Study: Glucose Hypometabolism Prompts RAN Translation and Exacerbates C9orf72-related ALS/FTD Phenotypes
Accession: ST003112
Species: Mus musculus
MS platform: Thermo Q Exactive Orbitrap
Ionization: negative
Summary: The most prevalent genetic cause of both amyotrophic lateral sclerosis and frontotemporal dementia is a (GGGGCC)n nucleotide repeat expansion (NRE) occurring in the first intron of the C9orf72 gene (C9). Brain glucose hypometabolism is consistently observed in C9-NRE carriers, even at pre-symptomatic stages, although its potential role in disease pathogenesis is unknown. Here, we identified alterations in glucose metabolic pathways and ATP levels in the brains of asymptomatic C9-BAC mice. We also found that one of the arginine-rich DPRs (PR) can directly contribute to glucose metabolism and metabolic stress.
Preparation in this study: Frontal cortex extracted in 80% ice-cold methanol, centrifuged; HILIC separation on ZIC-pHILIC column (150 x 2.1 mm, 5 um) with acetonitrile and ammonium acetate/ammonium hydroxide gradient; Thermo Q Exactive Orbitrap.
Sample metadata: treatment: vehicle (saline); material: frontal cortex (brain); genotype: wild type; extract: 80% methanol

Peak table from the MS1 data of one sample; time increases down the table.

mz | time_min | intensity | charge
183.027 | 8.53 | 2.4e4 | -
256.059 | 8.55 | 6.1e4 | -
157.013 | 8.55 | 2.2e4 | -
379.099 | 8.55 | 1.8e4 | -
286.078 | 8.57 | 7.1e4 | -
205.071 | 8.57 | 3.2e4 | -
204.124 | 8.57 | 2.2e4 | -
135.020 | 8.57 | 2.0e4 | -
133.052 | 8.57 | 1.8e4 | -
122.025 | 8.59 | 1.6e5 | -
206.103 | 8.59 | 1.3e5 | -
223.082 | 8.59 | 1.1e5 | -
280.103 | 8.59 | 1.0e5 | -
220.082 | 8.59 | 9.9e4 | -
209.066 | 8.59 | 5.4e4 | -
198.090 | 8.59 | 4.2e4 | -
252.145 | 8.59 | 2.8e4 | -
250.057 | 8.59 | 2.5e4 | -
191.039 | 8.59 | 2.4e4 | -
109.029 | 8.59 | 2.4e4 | -
361.088 | 8.59 | 2.3e4 | -
172.025 | 8.59 | 2.0e4 | -
245.150 | 8.59 | 1.9e4 | -
169.050 | 8.59 | 1.9e4 | -
195.044 | 8.59 | 1.9e4 | -
281.107 | 8.61 | 1.7e5 | -
228.083 | 8.61 | 1.2e5 | -
263.097 | 8.61 | 1.0e5 | -
347.025 | 8.61 | 8.3e4 | -
225.109 | 8.61 | 7.7e4 | -
308.098 | 8.61 | 3.4e4 | -
364.052 | 8.61 | 2.9e4 | -
100.012 | 8.61 | 2.0e4 | -
266.087 | 8.61 | 1.9e4 | -
194.103 | 8.63 | 1.9e5 | -
343.187 | 8.63 | 7.4e4 | -
128.005 | 8.63 | 3.2e4 | -
479.207 | 8.63 | 3.2e4 | -
272.026 | 8.63 | 2.5e4 | -
346.161 | 8.63 | 2.1e4 | -
143.991 | 8.65 | 1.4e5 | -
272.062 | 8.65 | 5.7e4 | -
106.022 | 8.65 | 3.7e4 | -
123.989 | 8.65 | 3.7e4 | -
220.996 | 8.65 | 2.0e4 | -
242.051 | 8.67 | 2.8e5 | 1
256.086 | 8.67 | 7.5e4 | -
135.031 | 8.67 | 6.6e4 | -
101.981 | 8.67 | 2.2e4 | -
113.989 | 8.67 | 2.1e4 | -
299.073 | 8.67 | 1.8e4 | -
202.987 | 8.70 | 2.4e5 | 1
187.010 | 8.70 | 1.3e5 | -
209.004 | 8.70 | 3.7e4 | -
188.971 | 8.70 | 3.6e4 | -
344.072 | 8.70 | 2.6e4 | -
284.990 | 8.70 | 2.3e4 | -
160.977 | 8.70 | 2.2e4 | -
80.975 | 8.72 | 4.8e4 | -
265.044 | 8.72 | 3.6e4 | -
248.053 | 8.72 | 3.2e4 | -
129.976 | 8.72 | 2.8e4 | -
231.023 | 8.72 | 2.5e4 | -
84.990 | 8.72 | 1.9e4 | -
163.025 | 8.74 | 2.1e5 | 1
219.014 | 8.74 | 1.3e5 | 1
262.069 | 8.74 | 8.9e4 | -
142.975 | 8.74 | 6.5e4 | -
237.950 | 8.74 | 5.1e4 | -
225.061 | 8.74 | 4.8e4 | -
201.113 | 8.74 | 3.8e4 | -
254.004 | 8.74 | 3.5e4 | -
128.041 | 8.74 | 3.0e4 | -
193.035 | 8.74 | 3.0e4 | -
282.010 | 8.74 | 2.0e4 | -
82.972 | 8.74 | 1.9e4 | -
383.122 | 8.74 | 1.9e4 | -
291.007 | 8.74 | 1.9e4 | -
313.931 | 8.76 | 2.6e5 | -
118.918 | 8.76 | 1.3e5 | -
236.953 | 8.76 | 9.2e4 | 1
314.930 | 8.76 | 4.2e4 | -
295.920 | 8.76 | 2.2e4 | -
391.908 | 8.76 | 2.1e4 | -
215.033 | 8.78 | 6.3e4 | -
315.927 | 8.78 | 2.7e4 | -
354.031 | 8.78 | 2.5e4 | -
241.080 | 8.78 | 2.0e4 | -
159.077 | 8.80 | 2.0e5 | 1
338.073 | 8.80 | 1.0e5 | -
192.034 | 8.80 | 2.9e4 | -
196.011 | 8.80 | 2.5e4 | -
217.029 | 8.80 | 2.4e4 | -
326.110 | 8.80 | 2.1e4 | -
144.030 | 8.82 | 2.0e5 | 1
218.963 | 8.82 | 5.7e4 | -
139.999 | 8.82 | 3.1e4 | -
126.019 | 8.84 | 1.3e5 | -
268.049 | 8.84 | 6.0e4 | -
320.011 | 8.84 | 4.1e4 | -
336.057 | 8.84 | 3.6e4 | -
132.066 | 8.84 | 2.5e4 | -
317.995 | 8.84 | 2.2e4 | -
182.013 | 8.84 | 2.2e4 | -
323.055 | 8.84 | 2.1e4 | -
200.067 | 8.87 | 7.1e4 | -
311.062 | 8.87 | 4.0e4 | -
138.023 | 8.87 | 3.6e4 | -
135.971 | 8.89 | 2.2e5 | -
349.028 | 8.89 | 4.2e4 | -
376.065 | 8.89 | 2.9e4 | -
242.043 | 8.89 | 2.4e4 | -
137.035 | 8.91 | 1.8e5 | -
202.012 | 8.91 | 1.5e5 | -
359.038 | 8.91 | 1.1e5 | -
436.964 | 8.91 | 1.1e5 | 1
350.109 | 8.91 | 8.5e4 | 1
389.049 | 8.91 | 4.7e4 | -
157.014 | 8.91 | 4.5e4 | -
375.033 | 8.91 | 3.3e4 | -
88.012 | 8.91 | 2.1e4 | -
395.046 | 8.91 | 2.1e4 | -
134.865 | 8.91 | 2.1e4 | -
292.031 | 8.91 | 1.8e4 | -
267.025 | 8.93 | 1.0e5 | -
135.031 | 8.95 | 5.9e4 | -
168.078 | 8.95 | 4.4e4 | -
247.057 | 8.95 | 2.2e4 | -
155.046 | 8.97 | 1.6e5 | -
173.093 | 8.97 | 1.6e5 | -
124.985 | 8.97 | 6.3e4 | -
132.868 | 8.97 | 4.0e4 | -
381.067 | 8.97 | 2.2e4 | -
185.056 | 8.97 | 2.0e4 | -
157.036 | 8.99 | 2.5e5 | -
116.972 | 8.99 | 4.8e4 | -
367.100 | 8.99 | 2.6e4 | -
272.099 | 8.99 | 2.3e4 | -
124.986 | 9.02 | 1.0e5 | -
203.067 | 9.02 | 5.4e4 | -
125.900 | 9.02 | 5.3e4 | -
329.018 | 9.02 | 5.3e4 | -
119.030 | 9.02 | 3.0e4 | -
173.082 | 9.04 | 7.8e4 | -
157.050 | 9.04 | 7.5e4 | -
125.027 | 9.04 | 7.2e4 | -
315.039 | 9.04 | 3.7e4 | -
244.067 | 9.04 | 3.3e4 | -
132.982 | 9.04 | 3.3e4 | -
300.011 | 9.04 | 3.1e4 | -
199.097 | 9.04 | 1.8e4 | -
300.953 | 9.06 | 1.7e5 | -
122.025 | 9.06 | 1.5e5 | -
124.996 | 9.06 | 1.4e5 | -
206.994 | 9.06 | 8.7e4 | -
170.833 | 9.06 | 3.6e4 | -
119.039 | 9.06 | 3.6e4 | -
141.022 | 9.06 | 3.0e4 | -
172.830 | 9.06 | 2.4e4 | -
158.989 | 9.06 | 2.0e4 | -
329.065 | 9.06 | 1.8e4 | -
125.991 | 9.08 | 1.4e5 | -
202.968 | 9.08 | 7.2e4 | -
241.093 | 9.08 | 5.7e4 | -
135.031 | 9.08 | 5.5e4 | -
285.045 | 9.08 | 3.4e4 | -
272.972 | 9.08 | 3.1e4 | -
177.034 | 9.08 | 2.0e4 | -
299.007 | 9.10 | 2.9e5 | -
307.070 | 9.10 | 2.1e5 | 1
299.955 | 9.10 | 1.6e5 | 1
454.911 | 9.10 | 1.0e5 | 1
315.003 | 9.10 | 9.5e4 | -
79.957 | 9.10 | 5.3e4 | -
316.034 | 9.10 | 4.7e4 | -
168.836 | 9.10 | 3.3e4 | -
358.923 | 9.10 | 3.2e4 | -
363.022 | 9.10 | 3.1e4 | -
141.011 | 9.10 | 3.0e4 | -
150.019 | 9.10 | 3.0e4 | -
305.054 | 9.10 | 2.1e4 | -
217.048 | 9.12 | 1.4e5 | -
106.981 | 9.12 | 4.6e4 | -
108.996 | 9.12 | 2.5e4 | -
283.035 | 9.12 | 2.5e4 | -
288.997 | 9.12 | 2.1e4 | -
345.015 | 9.12 | 2.0e4 | -
383.114 | 9.14 | 1.3e5 | -
215.023 | 9.14 | 9.0e4 | -
124.954 | 9.14 | 8.6e4 | -
124.997 | 9.14 | 5.3e4 | -
335.065 | 9.14 | 4.7e4 | -
219.045 | 9.14 | 4.3e4 | -
276.931 | 9.14 | 3.1e4 | -
158.126 | 9.14 | 2.9e4 | -
321.042 | 9.14 | 2.2e4 | -
129.092 | 9.14 | 1.9e4 | -
140.973 | 9.14 | 1.8e4 | -
347.076 | 9.17 | 1.8e5 | -
125.027 | 9.17 | 4.7e4 | -
239.039 | 9.17 | 3.3e4 | -
114.031 | 9.17 | 3.1e4 | -
387.026 | 9.17 | 2.7e4 | -
101.035 | 9.17 | 2.3e4 | -
226.801 | 9.17 | 1.9e4 | -
365.075 | 9.19 | 7.0e4 | -
221.078 | 9.19 | 6.9e4 | -
215.092 | 9.19 | 2.0e4 | -
135.050 | 9.19 | 2.0e4 | -
173.056 | 9.21 | 2.5e5 | 1
194.905 | 9.21 | 2.4e5 | -
127.076 | 9.21 | 9.7e4 | -
363.093 | 9.21 | 5.5e4 | -
258.921 | 9.21 | 3.9e4 | -
119.039 | 9.21 | 3.1e4 | -
157.025 | 9.21 | 2.3e4 | -
281.099 | 9.23 | 1.9e5 | 1
116.928 | 9.23 | 5.4e4 | -
257.054 | 9.23 | 5.3e4 | -
246.981 | 9.23 | 3.8e4 | -
263.012 | 9.23 | 3.2e4 | -
292.049 | 9.23 | 3.0e4 | -
418.901 | 9.23 | 2.4e4 | -
138.056 | 9.23 | 2.2e4 | -
233.978 | 9.25 | 5.9e4 | -
205.083 | 9.25 | 5.3e4 | -
209.934 | 9.25 | 5.0e4 | -
254.961 | 9.25 | 3.9e4 | -
292.891 | 9.25 | 3.2e4 | -
257.139 | 9.25 | 2.8e4 | -
133.052 | 9.25 | 2.2e4 | -
234.921 | 9.25 | 2.2e4 | -
204.970 | 9.25 | 2.0e4 | -
287.911 | 9.25 | 2.0e4 | -
259.051 | 9.25 | 1.8e4 | -
232.924 | 9.27 | 2.4e5 | -
173.957 | 9.27 | 1.9e5 | 1
174.954 | 9.27 | 1.4e5 | -
378.847 | 9.27 | 9.3e4 | -
292.946 | 9.27 | 7.0e4 | -
310.902 | 9.27 | 6.6e4 | -
381.031 | 9.27 | 6.5e4 | -
272.883 | 9.27 | 6.4e4 | -
288.909 | 9.27 | 5.1e4 | -
260.771 | 9.27 | 5.1e4 | -
233.924 | 9.27 | 4.2e4 | -
328.964 | 9.27 | 3.9e4 | -
264.766 | 9.27 | 3.8e4 | -
203.023 | 9.27 | 3.6e4 | -
195.906 | 9.27 | 3.5e4 | -
340.924 | 9.27 | 3.2e4 | -
130.957 | 9.27 | 2.2e4 | -
214.968 | 9.27 | 1.9e4 | -
290.088 | 9.27 | 1.9e4 | -
250.986 | 9.27 | 1.8e4 | -
188.905 | 9.30 | 1.6e5 | -
154.947 | 9.30 | 1.4e5 | -
286.912 | 9.30 | 1.2e5 | -
336.898 | 9.30 | 5.3e4 | -
364.984 | 9.30 | 5.1e4 | -
442.962 | 9.30 | 4.6e4 | -
234.976 | 9.30 | 4.2e4 | -
230.103 | 9.30 | 3.4e4 | -
356.703 | 9.30 | 3.0e4 | -
301.869 | 9.30 | 2.6e4 | -
406.902 | 9.30 | 2.6e4 | -
279.065 | 9.30 | 2.3e4 | -
300.870 | 9.32 | 2.5e5 | -
223.020 | 9.32 | 1.3e5 | -
352.104 | 9.32 | 9.8e4 | -
217.835 | 9.32 | 8.2e4 | -
352.707 | 9.32 | 6.3e4 | -
262.768 | 9.32 | 5.8e4 | -
444.643 | 9.32 | 2.5e4 | -
362.969 | 9.32 | 2.3e4 | -
463.012 | 9.32 | 2.0e4 | -
155.009 | 9.32 | 1.8e4 | -
210.931 | 9.34 | 1.8e5 | -
215.837 | 9.34 | 1.8e5 | -
164.038 | 9.34 | 1.4e5 | -
305.023 | 9.34 | 6.4e4 | -
354.704 | 9.34 | 6.1e4 | -
253.093 | 9.34 | 3.7e4 | -
259.129 | 9.34 | 3.2e4 | -
300.921 | 9.36 | 1.9e5 | -
238.050 | 9.36 | 9.3e4 | -
383.046 | 9.36 | 9.2e4 | -
390.981 | 9.36 | 6.8e4 | -
234.999 | 9.36 | 6.7e4 | -
225.030 | 9.36 | 5.8e4 | -
440.947 | 9.36 | 4.8e4 | -
321.080 | 9.36 | 3.5e4 | -
317.947 | 9.36 | 3.0e4 | -
279.098 | 9.36 | 2.5e4 | -
208.040 | 9.36 | 2.3e4 | -
382.995 | 9.36 | 2.3e4 | -
316.916 | 9.36 | 2.1e4 | -
305.081 | 9.38 | 2.9e5 | 1
122.025 | 9.38 | 1.4e5 | -
161.009 | 9.38 | 1.3e5 | -
404.938 | 9.38 | 1.3e5 | -
139.007 | 9.38 | 4.6e4 | -
372.970 | 9.38 | 4.5e4 | -
401.057 | 9.38 | 3.8e4 | -
338.004 | 9.38 | 3.6e4 | -
317.001 | 9.38 | 3.1e4 | -
344.038 | 9.38 | 2.9e4 | -
126.900 | 9.38 | 2.8e4 | -
128.040 | 9.38 | 2.5e4 | -
302.000 | 9.38 | 2.3e4 | -
375.081 | 9.38 | 2.3e4 | -
141.012 | 9.38 | 2.1e4 | -
223.082 | 9.38 | 1.8e4 | -
393.080 | 9.40 | 1.8e5 | -
275.054 | 9.40 | 1.5e5 | -
327.012 | 9.40 | 1.2e5 | -
398.119 | 9.40 | 9.3e4 | -
316.739 | 9.40 | 6.6e4 | -
366.989 | 9.40 | 5.1e4 | -
217.083 | 9.40 | 5.1e4 | -
277.051 | 9.40 | 4.8e4 | -
320.062 | 9.40 | 4.0e4 | -
126.909 | 9.40 | 3.2e4 | -
424.136 | 9.40 | 2.5e4 | -
210.033 | 9.40 | 2.4e4 | -
338.098 | 9.40 | 2.3e4 | -
431.104 | 9.40 | 2.2e4 | -
306.968 | 9.42 | 1.8e5 | -
221.066 | 9.42 | 7.6e4 | -
241.094 | 9.42 | 6.1e4 | -
253.009 | 9.42 | 5.1e4 | -
267.072 | 9.42 | 4.2e4 | -
224.803 | 9.42 | 3.1e4 | -
410.098 | 9.42 | 2.8e4 | -
256.019 | 9.42 | 2.7e4 | -
114.028 | 9.42 | 2.3e4 | -
371.083 | 9.42 | 2.3e4 | -
179.021 | 9.42 | 1.9e4 | -
161.035 | 9.42 | 1.9e4 | -
149.045 | 9.44 | 2.2e5 | -
175.072 | 9.44 | 1.7e5 | -
302.073 | 9.44 | 1.0e5 | -
344.102 | 9.44 | 1.0e5 | -
353.072 | 9.44 | 8.8e4 | -
308.099 | 9.44 | 7.8e4 | -
469.167 | 9.44 | 6.7e4 | -
294.069 | 9.44 | 6.7e4 | -
421.028 | 9.44 | 6.2e4 | -
324.057 | 9.44 | 5.9e4 | -
347.025 | 9.44 | 4.9e4 | -
359.119 | 9.44 | 3.5e4 | -
128.010 | 9.44 | 2.9e4 | -
278.088 | 9.44 | 2.9e4 | -
203.103 | 9.44 | 2.6e4 | -
162.049 | 9.44 | 2.5e4 | -
356.065 | 9.44 | 2.4e4 | -
217.108 | 9.44 | 2.4e4 | -
115.051 | 9.44 | 2.2e4 | -
225.061 | 9.44 | 2.0e4 | -
427.125 | 9.46 | 1.4e5 | 1
540.216 | 9.46 | 9.0e4 | -
573.219 | 9.46 | 5.8e4 | -
232.094 | 9.46 | 5.8e4 | -
312.130 | 9.46 | 5.1e4 | -
312.093 | 9.46 | 4.8e4 | -
784.149 | 9.46 | 4.0e4 | -
306.047 | 9.46 | 3.9e4 | -
119.040 | 9.46 | 3.6e4 | -
181.060 | 9.46 | 3.6e4 | -
237.008 | 9.46 | 3.2e4 | -
167.046 | 9.46 | 3.0e4 | -
131.046 | 9.46 | 2.8e4 | -
202.072 | 9.46 | 2.6e4 | -
370.099 | 9.46 | 2.2e4 | -
293.110 | 9.46 | 2.1e4 | -
302.101 | 9.48 | 1.2e5 | -
419.178 | 9.48 | 1.0e5 | -
644.267 | 9.48 | 5.1e4 | -
671.286 | 9.48 | 4.6e4 | -
119.030 | 9.48 | 3.8e4 | -
346.127 | 9.48 | 3.1e4 | -
126.056 | 9.48 | 2.3e4 | -
79.031 | 9.48 | 1.8e4 | -
292.072 | 9.50 | 1.3e5 | -
318.095 | 9.50 | 5.9e4 | -
775.336 | 9.50 | 5.2e4 | -
171.006 | 9.50 | 5.2e4 | -
302.051 | 9.50 | 2.4e4 | -
214.044 | 9.50 | 2.3e4 | -
157.014 | 9.50 | 2.3e4 | -
203.056 | 9.50 | 1.8e4 | -
310.115 | 9.52 | 1.7e5 | -
169.098 | 9.52 | 1.2e5 | -
280.072 | 9.52 | 1.0e5 | -
125.900 | 9.52 | 7.8e4 | -
349.161 | 9.52 | 6.6e4 | -
426.130 | 9.52 | 4.0e4 | -
177.034 | 9.52 | 3.6e4 | -
279.065 | 9.52 | 3.2e4 | -
155.071 | 9.52 | 3.0e4 | -
